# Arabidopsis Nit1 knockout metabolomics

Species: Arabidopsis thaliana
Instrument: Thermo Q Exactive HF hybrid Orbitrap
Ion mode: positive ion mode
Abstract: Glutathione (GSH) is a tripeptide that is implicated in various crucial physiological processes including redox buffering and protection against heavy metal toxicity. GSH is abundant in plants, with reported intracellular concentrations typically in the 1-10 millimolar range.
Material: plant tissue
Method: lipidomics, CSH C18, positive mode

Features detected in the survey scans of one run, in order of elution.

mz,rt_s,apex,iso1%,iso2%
149.023,3,2.4e6,-,-
149.023,8,2.8e6,-,-
214.102,12,9.1e5,-,-
149.023,13,2.6e6,-,-
149.024,18,2.5e6,-,-
149.023,20,2.9e6,-,-
358.099,23,3.3e6,-,-
202.126,23,3.0e6,-,-
149.023,23,2.9e6,-,-
400.146,23,2.7e6,-,-
207.059,23,1.5e6,-,-
238.093,23,1.2e6,-,-
349.088,23,1.2e6,-,-
259.148,23,1.0e6,-,-
436.143,23,8.3e5,-,-
214.102,23,8.3e5,-,-
380.080,23,7.0e5,-,-
372.114,23,6.6e5,-,-
258.110,23,5.2e6,-,-
252.109,23,4.7e6,-,-
611.161,23,3.9e6,31,-
175.108,23,3.9e6,-,-
194.085,23,3.5e6,-,-
212.059,23,3.5e6,-,-
360.150,23,3.5e6,-,-
625.177,23,2.1e6,31,-
236.168,23,1.9e6,-,-
166.053,23,8.1e5,-,-
287.055,23,7.3e5,-,-
381.080,23,5.1e6,-,-
332.134,23,4.3e6,-,-
312.131,23,3.7e6,-,-
180.087,23,3.3e6,-,-
433.113,23,2.4e6,-,-
213.090,23,1.7e6,-,-
158.081,23,1.7e6,-,-
337.089,23,1.4e6,-,-
137.063,23,1.4e6,-,-
283.132,23,1.2e6,-,-
197.063,23,1.2e6,-,-
198.097,23,1.0e6,-,-
258.098,23,9.1e5,-,-
373.128,23,9.0e5,-,-
649.117,23,8.7e5,-,-
617.149,23,8.3e5,-,-
570.219,23,7.8e5,-,-
268.104,23,7.5e5,-,-
236.114,23,6.8e5,-,-
250.015,23,6.1e5,-,-
145.050,23,6.0e5,-,-
383.078,23,5.1e5,-,-
313.032,24,5.6e6,-,-
409.111,24,5.1e6,16,31
185.032,24,5.0e6,-,-
633.122,24,4.7e6,34,-
441.137,24,4.6e6,-,-
369.119,24,4.4e6,15,-
617.126,24,3.1e6,36,-
303.084,24,3.0e6,15,-
379.043,24,3.0e6,-,-
146.093,24,2.5e6,-,-
321.095,24,2.3e6,-,-
808.303,24,2.2e6,-,-
591.148,24,2.0e6,-,-
813.258,24,1.9e6,-,-
203.053,24,1.8e6,-,-
319.079,24,1.7e6,-,-
232.041,24,1.6e6,-,-
249.037,24,1.5e6,-,-
535.182,24,1.5e6,-,-
136.062,24,1.5e6,-,-
338.064,24,1.4e6,-,-
364.083,24,1.3e6,-,-
213.064,24,1.3e6,-,-
302.135,24,1.2e6,-,-
282.155,24,1.2e6,-,-
365.067,24,1.2e6,-,-
327.048,24,9.6e5,-,-
169.059,24,8.9e5,-,-
360.165,24,8.7e5,-,-
355.179,24,8.5e5,-,-
487.193,24,8.4e5,-,-
160.097,24,7.7e5,-,-
263.017,24,7.7e5,-,-
371.074,24,7.1e5,-,-
307.079,24,6.9e5,-,-
540.244,24,6.8e5,-,-
158.093,24,6.7e5,-,-
663.133,24,6.5e5,-,-
389.158,24,6.4e5,-,-
538.229,24,6.4e5,-,-
331.079,24,6.0e5,-,-
387.129,24,5.9e5,-,-
437.078,24,5.8e5,-,-
508.122,24,5.6e5,-,-
339.084,24,5.5e5,-,-
141.066,24,5.3e5,-,-
214.060,24,5.2e5,-,-
355.103,24,5.1e5,-,-
352.150,24,5.1e5,-,-
192.142,24,4.2e6,11,-
261.156,24,3.0e6,-,-
240.866,24,2.8e6,-,-
381.095,24,2.7e6,-,-
393.135,24,2.6e6,18,13
373.080,24,2.3e6,26,-
256.002,24,2.1e6,-,-
254.161,24,1.7e6,-,-
178.126,24,1.7e6,-,-
362.064,24,1.7e6,38,-
372.927,24,1.7e6,-,-
291.084,24,1.7e6,-,-
293.182,24,1.4e6,-,-
296.066,24,1.1e6,-,-
273.974,24,1.0e6,-,-
341.818,24,1.0e6,-,-
150.007,24,8.8e5,-,-
241.155,24,7.9e5,-,-
335.111,24,6.6e5,-,-
559.158,24,5.5e5,-,-
150.113,24,5.3e5,-,-
173.140,24,5.6e6,-,-
290.847,24,5.5e6,-,-
317.115,24,4.7e6,17,-
206.886,24,3.8e6,-,-
223.876,24,2.7e6,-,-
145.145,24,2.2e6,-,-
307.177,24,2.1e6,19,-
307.838,24,1.8e6,-,-
222.988,24,1.6e6,-,-
538.133,24,1.4e6,-,-
174.035,24,1.4e6,16,-
416.999,24,1.1e6,-,-
141.913,24,1.0e6,-,-
230.098,24,1.0e6,-,-
156.042,24,7.6e5,-,-
181.962,24,6.5e5,-,-
121.065,24,6.1e5,-,-
159.124,24,6.0e5,-,-
132.126,25,2.4e6,-,-
130.098,25,1.8e6,-,-
188.176,25,1.6e6,-,-
202.030,25,1.4e6,-,-
236.905,25,1.1e6,-,-
150.078,25,1.0e6,-,-
291.182,25,8.5e5,-,-
160.108,25,7.2e5,-,-
208.973,25,6.3e5,-,-
201.089,25,5.4e5,-,-
457.234,25,5.3e5,-,-
248.208,25,5.1e5,-,-
129.037,25,4.0e6,-,-
166.086,25,2.8e6,9,-
151.035,25,2.4e6,11,16
170.004,25,2.3e6,-,-
148.114,25,2.1e6,-,-
198.035,25,2.1e6,-,-
147.048,25,1.9e6,-,-
132.102,25,1.8e6,-,-
189.053,25,1.6e6,-,-
233.132,25,1.4e6,-,-
170.066,25,1.2e6,-,-
203.014,25,1.1e6,-,-
165.058,25,9.1e5,-,-
233.079,25,8.6e5,-,-
189.160,25,8.5e5,-,-
213.075,25,8.4e5,-,-
168.046,25,7.8e5,-,-
133.061,25,7.4e5,-,-
164.074,25,7.3e5,-,-
192.077,25,5.6e5,-,-
147.118,25,5.3e5,-,-
220.118,26,1.7e6,-,-
299.053,26,1.4e6,-,-
132.048,26,1.2e6,-,-
229.038,26,1.1e6,-,-
170.081,26,1.1e6,-,-
195.123,26,9.1e5,-,-
147.063,26,8.6e5,-,-
245.006,26,6.6e5,-,-
277.032,26,2.8e6,-,-
191.121,26,2.5e6,-,-
305.100,26,1.0e6,-,-
275.043,26,5.7e5,-,-
392.074,26,2.1e6,15,-
323.053,26,1.8e6,11,-
162.055,26,8.9e5,-,-
423.142,26,8.7e5,-,-
200.074,26,8.7e5,-,-
174.095,27,3.5e6,8,-
259.048,27,2.9e6,14,-
358.113,27,2.9e6,-,-
344.053,27,2.8e6,21,-
130.065,27,2.2e6,-,-
173.058,27,1.4e6,-,-
427.174,27,1.3e6,31,-
319.115,27,1.3e6,-,-
302.124,27,1.2e6,-,-
226.066,27,1.1e6,-,-
371.147,27,8.3e5,-,-
378.095,27,6.5e5,-,-
210.089,27,6.3e5,-,-
157.084,27,5.6e5,-,-
180.069,27,5.3e5,-,-
559.288,27,5.4e6,32,-
229.155,27,5.1e6,14,-
575.176,27,5.1e6,28,-
404.228,27,4.6e6,19,-
829.233,27,4.0e6,-,-
191.143,27,3.7e6,17,-
192.066,27,2.9e6,-,-
209.154,27,2.9e6,16,-
221.092,27,2.9e6,16,-
808.303,27,2.8e6,47,-
404.192,27,2.7e6,21,-
172.133,27,2.5e6,-,-
371.207,27,2.4e6,29,-
225.149,27,2.2e6,-,-
406.207,27,2.2e6,19,-
133.101,27,2.1e6,-,-
561.306,27,2.1e6,27,-
387.202,27,2.0e6,20,-
335.160,27,1.8e6,-,-
349.126,27,1.8e6,-,-
538.133,27,1.8e6,22,-
239.092,27,1.7e6,-,-
432.259,27,1.6e6,25,-
218.121,27,1.5e6,-,-
137.096,27,1.5e6,-,-
610.214,27,1.4e6,37,-
416.264,27,1.4e6,-,-
193.126,27,1.3e6,-,-
535.182,27,1.3e6,34,-
387.142,27,1.2e6,-,-
427.137,27,1.2e6,-,-
221.121,27,1.2e6,-,-
210.062,27,1.1e6,-,-
203.110,27,1.0e6,-,-
503.322,27,1.0e6,-,-
191.110,27,9.9e5,-,-
180.102,27,9.8e5,-,-
439.137,27,9.7e5,-,-
305.150,27,9.3e5,-,-
257.102,27,9.2e5,-,-
189.128,27,9.2e5,-,-
323.124,27,9.0e5,-,-
406.244,27,9.0e5,-,-
380.192,27,8.7e5,-,-
237.112,27,8.6e5,-,-
369.191,27,8.4e5,-,-
439.223,27,8.1e5,-,-
397.127,27,7.8e5,-,-
557.273,27,7.6e5,-,-
401.122,27,7.4e5,-,-
328.197,27,7.3e5,-,-
351.156,27,7.1e5,-,-
170.118,27,7.0e5,-,-
363.142,27,6.9e5,-,-
321.145,27,6.8e5,-,-
298.097,27,6.6e5,-,-
194.118,27,6.4e5,-,-
182.081,27,6.3e5,-,-
183.102,27,6.2e5,-,-
271.166,27,6.0e5,-,-
429.189,27,5.8e5,-,-
149.096,27,5.8e5,-,-
323.259,27,5.8e5,-,-
379.096,27,5.7e5,-,-
523.348,27,5.7e5,-,-
366.213,27,5.7e5,-,-
285.110,27,5.7e5,-,-
302.160,27,5.6e5,-,-
152.128,27,5.5e5,-,-
309.121,27,5.5e5,-,-
226.084,27,5.4e5,-,-
165.128,27,5.1e5,-,-
209.117,27,5.0e5,-,-
163.112,27,5.0e5,-,-
464.213,27,4.3e6,26,-
240.082,27,2.8e6,17,-
133.076,27,2.7e6,-,-
409.184,27,2.3e6,25,-
146.060,27,2.2e6,-,-
235.181,27,1.4e6,-,-
191.082,27,1.4e6,-,-
543.314,27,1.1e6,-,-
813.258,27,9.9e5,-,-
297.064,27,8.9e5,-,-
195.062,27,8.1e5,-,-
338.124,27,6.2e5,-,-
595.250,27,6.0e5,-,-
306.097,27,6.0e5,-,-
545.330,27,5.4e5,-,-
270.218,27,5.3e5,-,-
220.137,27,5.3e5,-,-
353.135,28,2.9e6,14,-
141.001,28,2.9e6,-,-
247.184,28,2.7e6,-,-
259.108,28,1.1e6,-,-
138.128,28,9.3e5,-,-
201.066,28,6.5e5,-,-
279.063,28,6.3e5,-,-
198.149,28,6.1e5,-,-
381.166,28,5.2e6,28,-
355.064,28,4.7e6,-,-
258.134,28,1.3e6,-,-
182.027,28,1.2e6,-,-
200.018,28,1.2e6,-,-
289.231,28,9.3e5,-,-
200.128,28,8.8e5,-,-
265.141,28,6.5e5,-,-
273.124,28,6.2e5,-,-
286.165,28,5.5e5,-,-
149.117,29,3.0e6,-,-
236.113,29,2.3e6,-,-
230.175,29,2.1e6,-,-
205.097,29,1.9e6,-,-
251.186,29,1.5e6,-,-
212.092,29,1.3e6,-,-
235.148,29,6.9e5,-,-
256.155,29,6.9e5,-,-
144.982,29,6.1e5,-,-
159.065,29,6.0e5,-,-
128.053,29,4.1e6,-,-
242.175,29,2.8e6,-,-
239.128,29,2.2e6,16,-
200.165,29,2.1e6,-,-
212.165,29,2.1e6,-,-
217.107,29,1.5e6,-,-
193.050,29,1.4e6,-,-
230.007,29,1.3e6,-,-
284.186,29,1.2e6,-,-
179.107,29,1.1e6,-,-
447.176,29,9.8e5,-,-
133.068,29,9.6e5,-,-
423.203,29,9.5e5,-,-
277.084,29,8.1e5,-,-
214.033,29,6.8e5,-,-
239.105,29,6.3e5,-,-
234.134,29,5.7e5,-,-
184.133,29,5.5e5,-,-
545.309,29,5.3e5,-,-
209.201,29,3.4e6,15,-
254.152,29,6.4e5,-,-
168.102,30,1.0e6,-,-
181.122,30,1.0e6,-,-
261.254,30,9.5e5,-,-
282.147,30,2.4e6,14,-
207.159,30,2.1e6,-,-
266.173,30,1.8e6,13,-
251.125,30,1.4e6,-,-
224.186,30,6.6e5,-,-
183.078,30,6.1e5,-,-
163.133,31,3.9e6,8,-
154.123,31,8.0e5,-,-
180.160,31,6.0e5,-,-
246.170,31,6.0e5,-,-
227.128,31,1.3e6,11,-
214.180,31,1.1e6,16,-
282.204,31,5.1e5,-,-
230.212,31,4.7e6,12,-
243.207,31,8.2e5,-,-
214.099,31,8.1e5,-,-
278.160,31,7.9e5,-,-
275.269,31,7.9e5,-,-
130.065,32,8.3e5,-,-
258.039,32,8.2e5,-,-
225.196,32,3.1e6,15,-
156.084,32,1.1e6,-,-
307.188,32,1.1e6,-,-
242.065,32,7.7e5,-,-
291.080,32,6.4e5,-,-
270.254,32,5.8e5,-,-
256.170,33,1.4e6,26,-
665.406,33,8.2e5,47,-
223.054,33,7.5e5,-,-
266.152,34,4.5e6,15,7
173.165,34,1.9e6,-,-
211.170,34,1.9e6,16,-
193.159,34,1.7e6,15,-
175.148,34,1.0e6,11,-
292.176,34,1.8e6,-,-
187.127,34,1.6e6,-,-
321.203,34,3.5e6,17,10
272.054,34,3.1e6,10,12
278.136,34,9.8e5,-,-
335.219,34,8.1e5,-,-
340.249,34,6.6e5,-,-
256.080,35,4.5e6,9,9
170.100,35,2.7e6,9,-
244.191,35,7.6e5,-,-
238.090,35,5.3e5,-,-
279.094,35,3.1e6,18,-
237.069,35,3.0e6,-,-
291.196,35,1.4e6,22,-
432.238,35,7.1e5,19,-
336.253,35,5.0e5,-,-
181.122,36,1.6e6,-,-
272.222,36,1.1e6,-,-
404.207,36,6.2e5,-,-
